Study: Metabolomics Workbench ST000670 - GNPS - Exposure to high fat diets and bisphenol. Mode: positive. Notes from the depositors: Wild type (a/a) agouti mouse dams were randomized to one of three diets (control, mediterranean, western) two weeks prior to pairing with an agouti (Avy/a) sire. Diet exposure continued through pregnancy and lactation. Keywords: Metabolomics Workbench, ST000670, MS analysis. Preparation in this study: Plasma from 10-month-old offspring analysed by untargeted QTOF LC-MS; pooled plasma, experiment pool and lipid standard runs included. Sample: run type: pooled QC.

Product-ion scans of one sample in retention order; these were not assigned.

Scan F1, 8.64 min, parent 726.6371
mz,intensity
335.217,12
369.351,6
703.562,100
726.636,64

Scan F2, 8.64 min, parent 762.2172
mz,intensity
184.073,3
299.061,3
300.062,3
301.060,4
359.217,2
431.087,3
505.104,4
506.104,2
507.103,4
703.561,2
726.635,3
727.560,28
727.636,5
762.217,100

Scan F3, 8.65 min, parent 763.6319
mz,intensity
184.073,100
299.061,70
300.064,44
301.057,83
302.061,32
357.067,39
360.029,35
361.025,50
431.086,44
432.086,36
505.101,62
506.107,59
507.104,76
727.565,74

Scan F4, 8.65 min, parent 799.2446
mz,intensity
59.062,12
184.073,16
786.250,6
786.597,72
799.246,100

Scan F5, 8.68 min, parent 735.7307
mz,intensity
88.113,36
184.073,5
262.253,15
264.268,6
339.292,6
579.547,6
630.614,81
631.566,24
648.625,62
658.584,12
666.633,30
693.642,9
693.719,11
735.731,100

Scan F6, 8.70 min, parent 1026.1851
mz,intensity
601.515,14
603.539,4
613.481,12
615.498,8
771.613,3
816.986,4
877.728,7
895.736,18
905.061,8
930.678,6
930.770,100
993.133,7
1009.166,6
1026.190,37

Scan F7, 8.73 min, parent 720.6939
mz,intensity
59.062,8
184.072,8
317.214,16
335.222,16
369.350,100
579.533,48
645.643,11
663.447,11
691.475,8
701.545,58
703.563,19
708.608,24
708.685,19
720.694,43

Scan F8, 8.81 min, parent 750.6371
mz,intensity
369.350,10
709.362,2
737.614,70
738.621,2
750.633,100

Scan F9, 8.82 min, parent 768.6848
mz,intensity
88.113,19
89.116,1
184.072,2
282.276,1
467.370,1
495.403,1
579.531,2
627.536,1
750.633,1
763.619,18
768.679,100

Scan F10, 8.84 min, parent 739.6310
mz,intensity
59.063,11
369.352,3
703.565,2
724.619,5
726.549,7
726.634,35
727.560,2
737.250,1
739.631,100

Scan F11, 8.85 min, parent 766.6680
mz,intensity
88.113,25
184.073,10
597.489,1
739.628,5
758.219,2
758.565,39
766.666,100

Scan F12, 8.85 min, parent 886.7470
mz,intensity
184.074,4
571.473,4
573.486,8
575.506,3
595.471,7
597.485,6
766.671,9
782.566,27
782.689,5
851.711,100
886.738,74

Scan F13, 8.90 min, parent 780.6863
mz,intensity
102.128,4
184.073,21
701.541,7
760.578,100
780.676,14

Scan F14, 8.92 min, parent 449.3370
mz,intensity
59.062,100
59.085,4
149.023,45
167.034,7
279.156,14
391.284,72
436.338,65
449.340,58

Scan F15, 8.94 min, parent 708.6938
mz,intensity
59.063,12
409.330,6
411.345,17
435.345,7
463.376,6
491.408,8
519.438,6
547.471,5
575.500,7
672.623,100
708.692,93

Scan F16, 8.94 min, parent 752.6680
mz,intensity
102.128,24
409.331,16
411.343,38
435.344,19
437.360,10
463.377,15
491.405,24
519.439,22
547.466,16
575.499,22
632.629,11
672.622,29
708.609,92
708.693,100

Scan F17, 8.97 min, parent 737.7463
mz,intensity
88.114,33
264.268,3
614.621,1
632.632,18
650.640,8
713.567,6
737.747,100

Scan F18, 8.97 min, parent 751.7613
mz,intensity
102.128,33
264.267,12
614.616,4
632.632,37
650.644,13
737.638,9
737.744,100
751.760,56

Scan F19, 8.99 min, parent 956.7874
mz,intensity
575.504,3
577.518,6
603.531,11
617.505,2
637.479,2
639.496,5
641.508,2
665.511,4
899.750,3
903.737,5
921.749,10
934.721,17
934.797,20
956.789,100

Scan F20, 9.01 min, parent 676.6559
mz,intensity
243.212,6
264.268,16
268.302,6
290.284,8
292.300,7
369.351,100
590.627,13
608.630,30
617.173,5
634.583,25
640.635,7
658.647,79
669.558,96
676.654,41

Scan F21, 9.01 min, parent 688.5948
mz,intensity
264.267,12
290.284,6
292.303,6
369.352,17
590.628,5
608.631,8
616.177,5
634.583,9
640.637,9
658.649,52
669.562,23
676.578,7
676.651,22
688.599,100

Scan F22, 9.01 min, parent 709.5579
mz,intensity
59.063,3
341.208,5
409.332,1
411.346,2
412.348,3
435.346,2
436.348,3
576.505,3
632.630,2
658.644,2
669.556,1
688.537,2
688.599,7
709.551,100

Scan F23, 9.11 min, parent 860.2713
mz,intensity
523.471,12
549.484,32
561.448,29
563.465,43
573.484,14
575.501,32
587.465,37
589.481,27
615.496,26
825.693,25
836.235,100
836.628,20
843.703,83
860.266,77

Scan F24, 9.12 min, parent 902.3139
mz,intensity
275.200,7
573.486,14
575.501,85
587.466,8
597.484,30
605.475,34
611.466,12
629.475,50
771.611,15
835.714,9
853.723,100
867.706,44
885.714,23
888.755,13

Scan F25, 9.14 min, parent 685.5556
mz,intensity
183.174,5
317.207,8
411.345,16
412.349,13
439.378,56
440.381,57
467.409,89
468.412,100
495.440,14
496.442,20
685.553,39

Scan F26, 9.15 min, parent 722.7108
mz,intensity
59.062,23
369.350,36
423.345,7
425.357,18
449.361,11
463.381,7
477.394,6
561.483,6
575.501,7
579.532,10
685.603,7
701.542,45
720.581,21
722.708,100

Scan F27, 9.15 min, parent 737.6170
mz,intensity
59.063,7
369.350,7
425.361,8
449.358,6
477.391,3
561.484,3
575.499,3
701.543,5
701.582,3
704.707,3
720.568,5
722.621,45
722.710,31
737.613,100

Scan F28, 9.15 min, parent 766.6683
mz,intensity
88.112,9
184.073,22
461.360,3
463.376,9
465.393,7
573.485,4
599.501,7
601.514,3
760.580,100
760.637,31
766.666,59

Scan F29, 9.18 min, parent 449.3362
mz,intensity
59.063,41
145.099,5
147.118,4
157.104,5
159.116,4
199.145,6
255.217,6
367.334,100
449.340,20

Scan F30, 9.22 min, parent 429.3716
mz,intensity
121.029,3
149.023,100
165.091,14
167.033,5
279.158,4
391.282,16
429.370,35
